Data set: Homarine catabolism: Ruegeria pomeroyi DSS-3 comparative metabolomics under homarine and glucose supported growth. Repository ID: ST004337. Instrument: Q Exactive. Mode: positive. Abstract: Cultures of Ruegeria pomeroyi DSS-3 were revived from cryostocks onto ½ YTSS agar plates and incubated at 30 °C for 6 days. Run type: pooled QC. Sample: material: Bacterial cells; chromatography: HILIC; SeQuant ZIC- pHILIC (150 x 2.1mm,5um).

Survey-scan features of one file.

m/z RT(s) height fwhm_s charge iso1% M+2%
193.159 468 2.1e4 31 - - -
128.107 468 2.1e4 14 - - -
123.819 468 2.0e4 11 - - -
62.073 468 4.0e4 15 - - -
398.374 468 2.4e4 9 - - -
311.233 468 2.1e4 65 - - -
95.050 468 1.8e4 13 - - -
165.139 468 1.8e4 60 - - -
208.116 469 1.2e5 24 - - -
291.070 469 7.1e4 20 - - -
61.049 469 4.2e4 19 - - -
234.185 469 3.5e4 66 - - -
119.084 469 2.9e4 18 - - -
101.108 469 2.7e4 10 - - -
244.191 469 2.4e4 28 - - -
352.259 469 2.3e4 42 - - -
125.110 469 2.2e4 11 - - -
131.163 469 2.1e4 10 - - -
124.460 469 1.7e4 8 - - -
167.107 469 1.7e4 42 - - -
144.138 469 1.6e4 52 - - -
121.101 469 1.3e4 7 - - -
188.071 470 6.1e4 25 - - -
106.053 470 3.7e4 21 - - -
218.212 470 1.6e4 43 - - -
214.144 470 1.5e4 19 - - -
211.108 470 1.5e4 15 - - -
269.088 471 9.2e4 16 - - -
205.097 471 7.7e4 24 - - -
307.044 471 2.6e4 15 - - -
154.044 471 2.2e4 53 - - -
141.034 471 2.0e4 12 - - -
196.080 471 1.4e4 9 - - -
133.072 472 2.3e4 18 - - -
164.067 472 2.2e4 60 - - -
126.092 472 1.8e4 67 - - -
680.480 472 1.8e4 55 - - -
212.165 472 1.7e4 7 - - -
162.111 472 1.5e4 38 - - -
174.113 472 1.5e4 18 - - -
242.158 472 1.4e4 11 - - -
124.040 473 1.7e4 12 - - -
199.127 473 1.7e4 5 - - -
119.126 474 5.6e4 20 - - -
152.057 474 2.9e4 18 - - -
140.011 474 1.8e4 19 - - -
394.353 474 1.7e4 11 - - -
227.201 474 1.6e4 16 - - -
191.089 475 1.1e5 21 - - -
166.050 475 4.2e4 35 - - -
383.218 475 1.3e4 27 - - -
167.922 476 3.1e4 41 - - -
136.971 476 2.9e4 52 - - -
268.104 476 2.3e4 29 - - -
610.184 476 1.3e4 7 - - -
233.915 477 1.4e4 31 - - -
222.149 478 1.4e4 4 - - -
105.068 479 1.7e4 19 - - -
256.227 479 1.3e4 13 - - -
144.081 480 1.5e4 10 - - -
67.030 480 1.5e4 59 - - -
226.211 480 1.4e4 13 - - -
175.108 481 9.8e4 24 - - -
278.211 481 1.7e4 46 - - -
199.127 481 1.6e4 18 - - -
102.034 481 1.4e4 10 - - -
158.081 482 3.9e4 47 - - -
106.052 482 2.7e4 6 - - -
332.185 482 2.0e4 8 - - -
137.130 483 2.2e4 20 - - -
83.086 483 1.8e4 16 - - -
140.871 484 3.2e4 43 - - -
423.183 484 2.2e4 46 - - -
92.132 484 2.1e4 23 - - -
439.891 484 1.8e4 18 - - -
93.138 485 7.2e4 23 - - -
138.137 486 8.2e4 15 - - -
302.147 487 1.6e4 20 - - -
399.891 487 1.4e4 22 - - -
274.932 488 1.8e4 29 - - -
123.041 488 1.5e4 18 - - -
188.032 489 3.3e4 25 - - -
105.068 489 2.6e4 25 - - -
245.079 489 1.3e4 14 - - -
156.138 490 1.5e4 56 - - -
138.066 491 1.2e5 4 - - -
156.077 491 1.2e5 5 - - -
100.051 491 1.1e5 4 - - -
115.087 491 1.1e5 4 - - -
111.056 491 1.1e5 5 - - -
109.076 491 1.1e5 4 - - -
117.066 491 1.1e5 4 - - -
206.104 491 1.1e5 6 - - -
127.087 491 1.1e5 4 - - -
87.092 491 1.0e5 4 - - -
139.018 491 9.7e4 91 - - -
131.082 491 9.6e4 4 - - -
176.092 491 9.1e4 5 - - -
108.056 491 8.3e4 4 - - -
139.087 491 8.1e4 5 - - -
232.119 491 7.1e4 4 - - -
129.102 491 6.8e4 7 - - -
103.087 491 6.3e4 24 - - -
195.088 491 6.3e4 4 - - -
96.056 491 6.1e4 4 - - -
233.114 491 6.0e4 5 - - -
111.067 491 5.6e4 4 - - -
129.066 491 5.3e4 11 - - -
85.133 491 5.2e4 4 - - -
125.107 491 5.1e4 75 - - -
172.109 491 4.3e4 5 - - -
203.103 491 4.3e4 5 - - -
121.076 491 4.1e4 4 - - -
142.061 491 4.1e4 6 - - -
99.092 491 4.0e4 5 - - -
143.081 491 3.8e4 4 - - -
246.134 491 3.8e4 6 - - -
120.056 491 3.8e4 6 - - -
156.113 491 3.5e4 6 - - -
127.050 491 3.5e4 8 - - -
198.124 491 3.4e4 9 - - -
133.076 491 3.0e4 34 - - -
159.077 491 3.0e4 9 - - -
245.150 491 2.9e4 6 - - -
178.072 491 2.9e4 19 - - -
170.129 491 2.6e4 16 - - -
117.103 491 2.3e4 11 - - -
132.077 491 1.5e4 37 - - -
102.034 491 1.4e4 5 - - -
162.009 492 2.0e4 25 - - -
317.192 492 1.7e4 19 - - -
235.913 492 1.6e4 27 - - -
401.887 492 1.6e4 26 - - -
235.081 492 5.6e4 26 - - -
250.178 492 2.6e4 19 - - -
469.938 492 2.3e4 54 - - -
124.076 492 1.6e4 52 - - -
62.983 493 3.2e4 18 - - -
277.095 493 2.4e4 21 - - -
306.181 493 1.7e4 31 - - -
140.057 493 1.6e4 26 - - -
101.108 493 1.5e4 28 - - -
382.877 493 1.4e4 7 - - -
416.847 493 1.3e4 8 - - -
278.903 494 3.2e4 20 - - -
140.037 494 1.8e4 23 - - -
556.842 494 1.5e4 13 - - -
252.048 494 1.3e4 15 - - -
316.188 495 7.6e4 19 - - -
236.073 495 4.4e4 39 - - -
180.045 495 3.1e4 74 - - -
128.954 495 2.9e4 17 - - -
352.909 495 2.5e4 17 - - -
189.074 495 1.6e4 33 - - -
335.158 495 1.6e4 21 - - -
332.162 495 1.4e4 17 - - -
237.196 495 1.4e4 8 - - -
400.888 496 5.2e4 26 - - -
182.048 496 4.0e4 21 - - -
356.880 496 2.1e4 24 - - -
275.104 496 1.7e4 13 - - -
92.071 496 1.5e4 31 - - -
266.100 497 3.4e4 21 - - -
445.165 497 3.4e4 26 - - -
138.969 497 2.9e4 47 - - -
397.270 497 2.7e4 37 - - -
360.324 497 2.0e4 8 - - -
486.020 497 1.8e4 20 - - -
420.332 497 1.6e4 67 - - -
218.937 497 1.4e4 22 - - -
123.041 497 1.4e4 18 - - -
552.871 498 2.3e4 32 - - -
289.151 498 1.6e4 26 - - -
147.984 498 1.4e4 37 - - -
475.893 498 1.4e4 15 - - -
193.095 499 3.4e4 40 - - -
216.067 499 2.8e4 30 - - -
478.865 499 2.7e4 25 - - -
140.107 499 1.6e4 46 - - -
60.067 499 1.6e4 12 - - -
360.181 499 1.4e4 18 - - -
140.054 499 1.4e4 17 - - -
150.091 499 1.3e4 18 - - -
97.992 500 4.5e4 57 - - -
142.080 500 2.2e4 6 - - -
183.102 500 1.3e4 8 - - -
148.061 500 1.3e4 8 - - -
102.055 501 2.0e4 32 - - -
172.133 501 1.4e4 17 - - -
474.894 502 3.8e4 24 - - -
371.327 502 1.7e4 29 - - -
123.067 503 5.5e4 4 - - -
189.123 503 1.8e4 50 - - -
186.185 503 1.6e4 32 - - -
140.959 504 2.2e4 9 - - -
351.991 504 2.0e4 24 - - -
82.946 505 4.8e4 30 - - -
349.994 505 3.0e4 16 - - -
308.010 505 1.7e4 19 - - -
105.070 505 1.6e4 32 - - -
